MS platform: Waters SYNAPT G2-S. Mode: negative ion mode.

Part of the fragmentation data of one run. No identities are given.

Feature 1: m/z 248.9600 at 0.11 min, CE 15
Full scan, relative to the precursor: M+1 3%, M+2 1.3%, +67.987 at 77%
peaks:
  - [61.5588, 555]
  - [62.7386, 551]
  - [70.9256, 611]
  - [135.9133, 833]
  - [136.9223, 999]
  - [207.3876, 416]

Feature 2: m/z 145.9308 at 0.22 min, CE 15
peaks:
  - [130.8337, 999]

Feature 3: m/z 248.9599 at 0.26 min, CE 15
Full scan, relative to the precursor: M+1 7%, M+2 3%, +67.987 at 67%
peaks:
  - [147.8875, 406]
  - [180.9117, 406]
  - [184.8757, 999]

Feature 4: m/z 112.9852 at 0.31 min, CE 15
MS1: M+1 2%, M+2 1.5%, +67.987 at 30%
peaks:
  - [99.9240, 999]

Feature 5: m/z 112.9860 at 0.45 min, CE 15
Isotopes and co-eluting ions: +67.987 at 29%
peaks:
  - [99.9241, 999]

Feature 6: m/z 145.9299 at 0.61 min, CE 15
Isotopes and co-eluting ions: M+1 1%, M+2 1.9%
peaks:
  - [102.9718, 999]

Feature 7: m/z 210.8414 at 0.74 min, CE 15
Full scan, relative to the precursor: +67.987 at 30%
peaks:
  - [78.9177, 319]
  - [150.0223, 723]
  - [154.9135, 595]
  - [164.8341, 446]
  - [177.9908, 378]
  - [180.0383, 999]

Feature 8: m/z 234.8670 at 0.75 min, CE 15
peaks:
  - [115.0020, 804]
  - [128.0935, 926]
  - [161.0431, 999]
  - [176.8991, 585]

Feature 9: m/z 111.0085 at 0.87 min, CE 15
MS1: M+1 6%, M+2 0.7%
peaks:
  - [111.0078, 999]

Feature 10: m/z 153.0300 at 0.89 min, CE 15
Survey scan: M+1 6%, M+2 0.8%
peaks:
  - [96.9600, 999]
  - [122.0380, 805]

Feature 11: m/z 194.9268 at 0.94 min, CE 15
peaks:
  - [78.9575, 67]
  - [95.9377, 263]
  - [96.9590, 474]
  - [98.0356, 297]
  - [98.9566, 72]
  - [115.0034, 177]
  - [124.0049, 259]
  - [135.9105, 177]
  - [137.0253, 86]
  - [140.0488, 100]
  - [152.8938, 77]
  - [154.0514, 139]
  - [160.8420, 999]
  - [162.8321, 153]
  - [162.8378, 637]
  - [169.0726, 124]

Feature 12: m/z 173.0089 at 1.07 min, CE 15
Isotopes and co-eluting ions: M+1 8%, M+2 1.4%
peaks:
  - [85.0309, 999]

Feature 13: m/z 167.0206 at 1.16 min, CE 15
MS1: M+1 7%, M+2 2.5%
peaks:
  - [94.0304, 999]

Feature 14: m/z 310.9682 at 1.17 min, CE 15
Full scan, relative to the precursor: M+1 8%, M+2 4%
peaks:
  - [85.0295, 75]
  - [94.0305, 133]
  - [107.0109, 50]
  - [111.0086, 999]
  - [113.0114, 67]
  - [129.0198, 56]
  - [136.9232, 83]
  - [139.0535, 72]
  - [140.0328, 64]
  - [156.8968, 53]
  - [162.0625, 144]
  - [171.0058, 86]
  - [172.9540, 50]
  - [173.0416, 72]
  - [173.0934, 89]
  - [173.9341, 119]
  - [191.0171, 65]
  - [191.0216, 237]
  - [208.9432, 108]
  - [210.0384, 58]
  - [231.0769, 56]
  - [268.9074, 53]

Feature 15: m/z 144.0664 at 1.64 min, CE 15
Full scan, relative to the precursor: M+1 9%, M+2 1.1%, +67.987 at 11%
peaks:
  - [100.0798, 999]

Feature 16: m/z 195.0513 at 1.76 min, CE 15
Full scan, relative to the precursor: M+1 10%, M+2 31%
peaks:
  - [83.0243, 101]
  - [110.0314, 179]
  - [119.0164, 164]
  - [137.0247, 999]
  - [154.0491, 150]
  - [157.0493, 82]
  - [169.0698, 159]
  - [174.8117, 140]
  - [180.0271, 355]
  - [195.0505, 569]

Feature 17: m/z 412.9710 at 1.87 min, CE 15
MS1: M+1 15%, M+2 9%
peaks:
  - [80.9638, 17]
  - [82.0266, 24]
  - [120.0434, 13]
  - [134.0463, 14]
  - [136.0408, 11]
  - [137.0366, 14]
  - [148.0395, 486]
  - [149.0444, 82]
  - [150.0412, 14]
  - [150.0498, 22]
  - [161.9830, 32]
  - [161.9876, 45]
  - [167.0179, 18]
  - [187.0129, 12]
  - [227.9967, 999]
  - [229.0000, 99]
  - [229.9905, 43]
  - [229.9986, 15]
  - [243.9863, 16]
  - [246.0853, 15]
  - [369.1930, 16]
  - [410.1479, 11]

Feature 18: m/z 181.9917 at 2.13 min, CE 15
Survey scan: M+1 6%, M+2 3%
peaks:
  - [105.9601, 19]
  - [181.9916, 999]

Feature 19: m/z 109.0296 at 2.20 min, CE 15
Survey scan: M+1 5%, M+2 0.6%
peaks:
  - [77.0959, 172]
  - [91.0195, 183]
  - [109.0266, 999]
  - [109.0308, 533]

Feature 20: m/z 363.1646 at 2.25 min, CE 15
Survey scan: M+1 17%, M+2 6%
peaks:
  - [93.0364, 999]
  - [100.9317, 202]
  - [111.0075, 654]
  - [124.0094, 928]
  - [172.9897, 321]
  - [177.8885, 285]
  - [219.1035, 345]
  - [243.0120, 285]
  - [363.1692, 309]

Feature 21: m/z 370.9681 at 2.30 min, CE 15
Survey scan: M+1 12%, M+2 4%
peaks:
  - [74.1024, 19]
  - [79.9583, 22]
  - [81.9529, 45]
  - [93.0347, 382]
  - [94.0390, 138]
  - [95.0388, 26]
  - [134.0385, 19]
  - [135.0384, 38]
  - [172.9913, 999]
  - [173.1915, 18]
  - [173.9946, 521]
  - [174.9863, 413]
  - [174.9965, 146]
  - [175.0278, 26]
  - [178.0291, 34]
  - [187.0431, 29]
  - [193.0494, 19]
  - [195.0533, 18]
  - [197.0853, 22]
  - [248.1372, 20]
  - [267.1040, 25]
  - [326.0040, 19]

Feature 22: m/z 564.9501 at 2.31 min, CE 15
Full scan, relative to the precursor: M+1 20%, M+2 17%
peaks:
  - [79.9565, 19]
  - [93.0341, 84]
  - [109.0298, 19]
  - [151.0394, 10]
  - [172.9915, 999]
  - [173.9957, 33]
  - [174.9877, 33]
  - [184.8960, 14]
  - [213.1269, 11]
  - [228.9423, 12]
  - [242.0792, 11]
  - [255.0899, 19]
  - [275.0289, 17]
  - [296.0263, 12]
  - [325.9976, 11]
  - [368.9704, 185]
  - [369.9750, 35]
  - [370.9669, 13]
  - [385.1980, 10]
  - [445.0663, 11]

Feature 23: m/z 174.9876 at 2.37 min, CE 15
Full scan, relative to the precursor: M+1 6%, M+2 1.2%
peaks:
  - [79.9584, 202]
  - [93.0352, 999]
  - [144.0445, 295]
  - [156.9277, 510]

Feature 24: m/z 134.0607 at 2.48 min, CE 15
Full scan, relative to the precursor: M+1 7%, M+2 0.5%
peaks:
  - [86.8709, 394]
  - [131.0385, 999]
  - [132.0464, 841]
  - [134.0597, 920]

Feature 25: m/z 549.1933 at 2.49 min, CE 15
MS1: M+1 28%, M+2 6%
peaks:
  - [127.0505, 263]
  - [128.0334, 79]
  - [129.0376, 73]
  - [140.0758, 71]
  - [145.0618, 999]
  - [146.0637, 135]
  - [151.0033, 55]
  - [164.1570, 83]
  - [178.0516, 195]
  - [184.9384, 55]
  - [197.0824, 64]
  - [212.0018, 378]
  - [213.0051, 92]
  - [237.8745, 149]
  - [241.0764, 62]
  - [245.0919, 81]
  - [253.1202, 64]
  - [263.1024, 532]
  - [264.1072, 93]
  - [453.0612, 111]
  - [458.0930, 78]
  - [549.1888, 73]

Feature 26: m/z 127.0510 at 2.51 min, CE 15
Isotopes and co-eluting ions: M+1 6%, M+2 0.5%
peaks:
  - [127.0495, 999]

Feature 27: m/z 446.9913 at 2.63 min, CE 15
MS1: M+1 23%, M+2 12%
peaks:
  - [79.9568, 109]
  - [113.0250, 43]
  - [132.0434, 244]
  - [146.0837, 63]
  - [158.0472, 82]
  - [193.0442, 51]
  - [207.0589, 43]
  - [212.0020, 999]
  - [212.2665, 43]
  - [213.0032, 143]
  - [213.9622, 120]
  - [214.0025, 47]
  - [233.9849, 45]
  - [241.8613, 40]
  - [241.8989, 52]
  - [250.1549, 61]
  - [267.0935, 48]
  - [271.0873, 50]
  - [305.0602, 41]
  - [393.0997, 43]
  - [401.1776, 44]
  - [446.9911, 54]

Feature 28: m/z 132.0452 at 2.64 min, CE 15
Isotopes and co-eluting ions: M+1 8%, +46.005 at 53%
peaks:
  - [101.9381, 999]

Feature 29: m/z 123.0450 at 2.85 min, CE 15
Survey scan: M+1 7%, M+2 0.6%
peaks:
  - [59.2358, 349]
  - [108.0228, 511]
  - [123.0472, 999]

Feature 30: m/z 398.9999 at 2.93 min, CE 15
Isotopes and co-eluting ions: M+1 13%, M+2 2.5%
peaks:
  - [79.9575, 53]
  - [81.9528, 17]
  - [82.0084, 11]
  - [82.0506, 11]
  - [82.9604, 19]
  - [91.0739, 18]
  - [107.0504, 660]
  - [108.0534, 221]
  - [109.0555, 19]
  - [138.0293, 11]
  - [176.9509, 15]
  - [187.0067, 999]
  - [187.1306, 11]
  - [188.0098, 514]
  - [189.0029, 661]
  - [190.0053, 21]
  - [191.0061, 14]
  - [195.9490, 17]
  - [216.0032, 48]
  - [257.0562, 14]
  - [303.7686, 11]
  - [319.0824, 11]
